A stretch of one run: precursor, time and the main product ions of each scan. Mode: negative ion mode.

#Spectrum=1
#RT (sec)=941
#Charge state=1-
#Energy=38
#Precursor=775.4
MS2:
729.2   100.0

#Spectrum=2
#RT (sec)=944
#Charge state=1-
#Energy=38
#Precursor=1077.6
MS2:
567.3   100.0; 568.3   87.1; 509.4   39.8; 510.4   28.6; 1061.3   21.7; 1042.4   15.1; 1057.9   13.1; 1060.6   12.3; 1048.5   10.9; 684.1   9.1
507.4   8.9; 1034.0   8.7; 789.3   8.6; 1043.5   8.4; 589.1   8.3; 1016.7   7.9; 877.7   7.4; 895.5   7.3; 406.2   7.0; 1059.1   6.6
1031.5   6.4; 1033.2   6.4

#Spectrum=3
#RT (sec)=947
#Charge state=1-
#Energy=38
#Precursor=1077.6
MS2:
567.2   100.0; 509.3   17.6; 405.2   6.5; 1036.8   5.1

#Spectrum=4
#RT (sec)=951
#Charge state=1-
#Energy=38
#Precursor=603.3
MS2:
567.3   100.0

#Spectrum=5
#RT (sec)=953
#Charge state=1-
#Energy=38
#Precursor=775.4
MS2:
729.3   100.0; 728.6   5.4

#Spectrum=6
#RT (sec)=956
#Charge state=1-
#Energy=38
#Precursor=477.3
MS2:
461.3   100.0; 283.2   23.9; 430.5   19.9; 431.2   18.0; 456.9   17.3; 459.2   14.2; 138.8   13.7; 277.1   12.9; 433.1   11.5; 223.0   11.3
447.3   8.0; 387.1   6.5; 291.0   6.3; 416.9   6.2; 437.1   6.1; 434.2   5.5; 443.2   5.2; 462.3   4.7; 448.6   4.2; 445.4   4.1

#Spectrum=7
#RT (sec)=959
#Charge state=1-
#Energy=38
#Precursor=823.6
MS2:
567.3   100.0

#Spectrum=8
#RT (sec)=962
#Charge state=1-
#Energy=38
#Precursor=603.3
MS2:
567.3   100.0

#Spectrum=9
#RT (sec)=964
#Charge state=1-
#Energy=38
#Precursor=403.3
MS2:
387.2   100.0; 359.2   43.2; 388.3   14.7; 385.2   11.6; 149.1   10.2; 319.1   10.1; 360.1   10.0; 343.0   9.8; 383.1   9.5; 255.3   8.9
367.2   8.5; 375.2   7.1; 363.0   6.3; 331.1   5.4; 313.2   4.9; 384.4   4.7; 357.1   4.4; 361.1   4.4; 358.2   4.3

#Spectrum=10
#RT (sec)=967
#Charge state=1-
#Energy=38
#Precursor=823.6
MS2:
567.3   100.0

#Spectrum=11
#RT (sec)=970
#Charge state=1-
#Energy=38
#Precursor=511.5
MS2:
255.3   100.0; 465.3   60.5; 494.2   23.0; 490.9   18.9; 493.1   17.5; 467.3   16.1; 451.0   9.6; 475.1   9.3; 349.3   7.9; 441.9   7.8
468.2   6.8; 424.1   5.7; 469.3   5.4; 157.9   5.2; 348.3   5.0; 447.1   4.8; 495.2   4.5

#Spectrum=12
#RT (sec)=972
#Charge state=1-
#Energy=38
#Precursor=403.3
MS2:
387.2   100.0; 359.1   26.6; 388.3   24.9; 382.9   24.1; 385.1   12.6; 149.0   12.2; 343.1   10.5; 363.1   9.5; 357.1   8.6; 384.1   7.1
316.8   6.8; 299.0   6.5; 313.2   6.4; 361.9   6.3; 358.4   6.2; 375.3   6.2; 360.1   5.4; 289.2   5.3; 344.1   4.5; 341.3   4.4
360.9   4.1; 364.1   4.0

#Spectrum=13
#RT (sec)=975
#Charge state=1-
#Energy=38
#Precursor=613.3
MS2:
567.3   100.0

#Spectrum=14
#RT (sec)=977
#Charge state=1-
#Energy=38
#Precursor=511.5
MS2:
465.2   100.0; 490.9   41.2; 493.3   32.8; 467.3   27.4; 349.2   27.1; 494.3   25.7; 255.2   20.1; 450.9   18.1; 468.3   15.4; 348.1   14.8
492.0   14.6; 470.9   12.7; 430.9   11.9; 383.3   11.8; 475.2   11.7; 347.3   9.8; 483.0   8.1; 442.3   7.3; 452.1   6.9; 469.3   6.6
178.9   5.9; 466.5   5.7

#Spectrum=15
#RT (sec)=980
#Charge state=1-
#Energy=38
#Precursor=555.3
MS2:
509.2   100.0

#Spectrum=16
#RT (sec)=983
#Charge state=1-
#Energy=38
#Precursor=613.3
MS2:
567.3   100.0

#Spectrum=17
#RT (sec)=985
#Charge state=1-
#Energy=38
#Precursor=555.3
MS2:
509.2   100.0

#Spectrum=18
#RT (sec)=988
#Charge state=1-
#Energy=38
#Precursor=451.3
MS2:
405.2   100.0

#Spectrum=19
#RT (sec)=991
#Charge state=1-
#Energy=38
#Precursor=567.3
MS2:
405.2   100.0

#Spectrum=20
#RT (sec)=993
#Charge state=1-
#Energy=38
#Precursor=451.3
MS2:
405.2   100.0

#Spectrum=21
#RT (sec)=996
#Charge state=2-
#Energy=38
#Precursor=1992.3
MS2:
1847.4   100.0; 1952.8   94.5; 1884.9   72.3; 1969.4   70.3; 1973.0   66.2

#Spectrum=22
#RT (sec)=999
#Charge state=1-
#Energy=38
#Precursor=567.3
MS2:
405.2   100.0

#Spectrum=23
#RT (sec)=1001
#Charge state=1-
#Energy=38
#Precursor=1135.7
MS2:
567.3   100.0

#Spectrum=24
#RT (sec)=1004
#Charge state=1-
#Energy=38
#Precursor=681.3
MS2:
635.0   100.0; 600.4   19.6; 601.3   5.7; 613.1   4.9; 567.4   4.0

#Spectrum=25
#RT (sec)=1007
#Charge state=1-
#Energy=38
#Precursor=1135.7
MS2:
567.3   100.0

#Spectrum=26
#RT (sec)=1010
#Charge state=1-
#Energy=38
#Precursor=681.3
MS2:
635.0   100.0; 600.5   12.5; 613.0   8.2; 527.3   4.3

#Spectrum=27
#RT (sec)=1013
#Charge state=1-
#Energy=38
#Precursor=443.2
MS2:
359.1   100.0; 427.2   90.1

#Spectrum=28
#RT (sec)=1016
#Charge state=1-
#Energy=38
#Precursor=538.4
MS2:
521.3   100.0; 522.2   69.3; 523.3   24.5; 519.2   19.3; 520.5   19.2; 283.1   14.6; 492.4   12.3; 502.4   12.2; 517.8   12.1; 493.4   11.1
478.0   10.7; 494.1   10.2; 300.0   10.0; 255.2   9.6; 499.1   7.5; 479.0   5.9; 284.1   5.1; 497.8   4.6; 494.9   4.1; 434.3   4.1
451.3   4.0

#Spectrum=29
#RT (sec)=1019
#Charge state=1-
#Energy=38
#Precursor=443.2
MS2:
359.1   100.0; 427.2   93.3

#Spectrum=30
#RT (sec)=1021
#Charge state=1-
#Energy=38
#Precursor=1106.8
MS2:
567.3   100.0; 405.2   4.3

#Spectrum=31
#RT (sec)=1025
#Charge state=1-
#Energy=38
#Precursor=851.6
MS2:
567.3   100.0

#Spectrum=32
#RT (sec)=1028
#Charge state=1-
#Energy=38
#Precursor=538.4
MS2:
522.2   100.0; 523.2   65.1; 521.2   33.6; 494.3   31.1; 519.1   22.9; 520.3   22.8; 470.1   21.3; 495.2   17.2; 493.5   14.3; 492.4   13.2
502.2   11.9; 478.1   11.0; 518.0   9.4; 283.9   9.2; 479.1   7.9; 282.9   6.7; 509.9   6.3; 285.1   5.7; 475.4   5.6; 477.5   4.5
379.6   4.2; 179.1   4.2

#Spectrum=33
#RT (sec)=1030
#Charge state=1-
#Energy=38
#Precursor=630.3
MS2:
586.4   100.0; 612.4   84.1; 594.4   77.6; 611.2   57.1; 584.1   53.3; 610.1   48.7; 613.6   46.5; 567.2   41.1; 293.0   40.9; 569.7   37.6
576.2   33.8; 590.2   30.0; 600.2   29.2; 542.1   27.6; 483.3   26.8; 507.1   25.8; 398.1   25.1; 592.0   21.6; 558.3   19.9; 486.0   19.2
570.5   18.3; 530.7   17.8

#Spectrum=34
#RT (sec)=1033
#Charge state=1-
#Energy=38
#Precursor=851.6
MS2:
567.3   100.0

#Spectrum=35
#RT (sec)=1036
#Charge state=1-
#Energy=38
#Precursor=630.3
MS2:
612.2   100.0; 586.0   52.3; 611.1   48.4; 583.6   46.8; 613.0   36.1; 486.4   35.7; 610.1   34.7; 602.5   33.3; 594.3   30.5; 614.1   27.6
570.1   25.8; 584.5   24.2; 465.1   20.7; 593.7   20.3; 600.4   19.9; 483.4   19.8; 592.0   19.7; 498.3   19.3; 569.4   19.2; 601.3   19.0
589.4   18.3; 621.8   17.6

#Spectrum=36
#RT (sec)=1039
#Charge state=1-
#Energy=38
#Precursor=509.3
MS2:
347.2   100.0; 179.0   20.4; 463.3   11.4; 161.0   9.7

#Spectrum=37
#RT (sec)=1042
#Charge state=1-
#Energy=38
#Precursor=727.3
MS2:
682.2   100.0; 683.1   81.7; 708.3   43.9; 633.1   42.0; 709.4   35.6; 681.3   30.1; 567.3   28.7; 706.8   28.0; 568.4   18.0; 569.4   16.4
687.1   14.7; 684.4   14.0; 583.1   12.0; 673.5   11.9; 648.9   11.6; 667.2   11.4; 690.8   11.2; 718.2   11.2; 666.4   10.2; 695.4   9.8
629.3   8.4; 699.2   8.4

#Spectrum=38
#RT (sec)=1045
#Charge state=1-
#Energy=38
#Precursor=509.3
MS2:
347.2   100.0; 179.0   17.6; 161.0   9.7; 463.3   9.0

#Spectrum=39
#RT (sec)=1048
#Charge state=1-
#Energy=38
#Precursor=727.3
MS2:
682.1   100.0; 683.2   83.3; 708.5   48.3; 633.1   33.4; 567.2   25.5; 707.0   17.7; 667.2   17.2; 709.4   15.2; 704.2   14.3; 568.3   14.2
686.6   11.3; 717.4   10.2; 687.3   9.6; 697.0   9.2; 563.1   9.0; 655.3   8.1; 569.3   7.7; 622.8   6.3; 684.3   6.1; 647.0   6.0
588.1   6.0; 613.3   5.6

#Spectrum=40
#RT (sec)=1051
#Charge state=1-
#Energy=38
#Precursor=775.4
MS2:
714.4   100.0; 729.2   79.7; 715.4   47.8

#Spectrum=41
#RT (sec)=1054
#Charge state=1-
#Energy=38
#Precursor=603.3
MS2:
567.3   100.0

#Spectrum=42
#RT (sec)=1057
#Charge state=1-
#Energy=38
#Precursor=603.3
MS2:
567.2   100.0

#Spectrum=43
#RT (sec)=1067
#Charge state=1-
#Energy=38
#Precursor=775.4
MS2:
729.3   100.0; 714.4   44.5; 715.4   19.8

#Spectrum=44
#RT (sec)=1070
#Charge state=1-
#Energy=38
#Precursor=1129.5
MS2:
679.2   100.0; 623.2   72.3; 697.1   62.3; 680.2   62.0; 624.3   31.9; 698.1   31.5; 752.9   8.3; 736.2   7.8; 663.3   5.0; 735.3   4.7
754.2   4.2

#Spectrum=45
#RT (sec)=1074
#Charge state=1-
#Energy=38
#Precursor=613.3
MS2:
567.3   100.0

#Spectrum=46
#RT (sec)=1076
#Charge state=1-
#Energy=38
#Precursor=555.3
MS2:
509.2   100.0

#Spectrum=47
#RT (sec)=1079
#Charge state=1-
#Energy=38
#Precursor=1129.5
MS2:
679.2   100.0; 623.3   74.9; 697.3   43.4; 753.1   9.3; 696.6   5.8; 735.2   5.2; 827.1   4.5

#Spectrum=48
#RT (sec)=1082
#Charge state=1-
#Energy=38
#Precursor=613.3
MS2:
567.2   100.0

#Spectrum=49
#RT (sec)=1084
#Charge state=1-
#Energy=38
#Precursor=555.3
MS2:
509.2   100.0

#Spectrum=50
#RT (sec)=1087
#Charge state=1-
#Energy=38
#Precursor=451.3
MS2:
405.2   100.0

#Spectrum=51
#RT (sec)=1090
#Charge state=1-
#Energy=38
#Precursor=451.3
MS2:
405.2   100.0

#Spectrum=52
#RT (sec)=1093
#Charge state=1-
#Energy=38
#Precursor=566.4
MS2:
405.2   100.0

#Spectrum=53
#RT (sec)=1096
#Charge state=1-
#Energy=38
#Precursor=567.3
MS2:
405.2   100.0

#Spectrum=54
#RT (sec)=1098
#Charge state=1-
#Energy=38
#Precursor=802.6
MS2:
742.4   100.0

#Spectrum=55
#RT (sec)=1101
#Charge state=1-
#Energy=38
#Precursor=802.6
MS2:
742.4   100.0

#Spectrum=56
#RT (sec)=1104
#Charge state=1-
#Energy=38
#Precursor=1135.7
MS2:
567.3   100.0

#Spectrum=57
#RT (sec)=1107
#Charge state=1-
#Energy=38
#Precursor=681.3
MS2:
635.2   100.0; 634.6   18.9; 613.2   5.9

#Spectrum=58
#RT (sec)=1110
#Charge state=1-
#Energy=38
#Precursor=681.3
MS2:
635.1   100.0; 613.3   4.5

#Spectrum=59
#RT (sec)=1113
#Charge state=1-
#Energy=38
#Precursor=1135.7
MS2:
567.3   100.0

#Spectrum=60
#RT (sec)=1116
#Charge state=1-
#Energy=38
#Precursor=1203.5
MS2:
679.2   100.0; 623.3   70.5; 697.2   45.1; 735.2   9.1; 753.1   7.6; 1158.5   5.3; 663.3   4.8; 1140.5   4.7; 607.2   4.2

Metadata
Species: Homo sapiens
MS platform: Thermo LTQ XL
Study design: Lipidomics of phospholipids co-purified with the human LAT1-4F2hc amino acid transporter complex expressed in HEK cells. Untreated complex is compared with a progressively delipidated complex to tell which lipids bind most tightly.
Material: LAT1-4F2hc complex purified from HEK cells
Treatment: delipidation
Method: reversed phase C18, LC-MS/MS, Thermo LTQ XL
Genotype: wild type
Run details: chromatography: Reversed phase; Thermo Acclaim PepMap 100 C18 (150 x 0.007 mm, 3um, 100A)
Project: LAT1-4F2hc Lipidomics
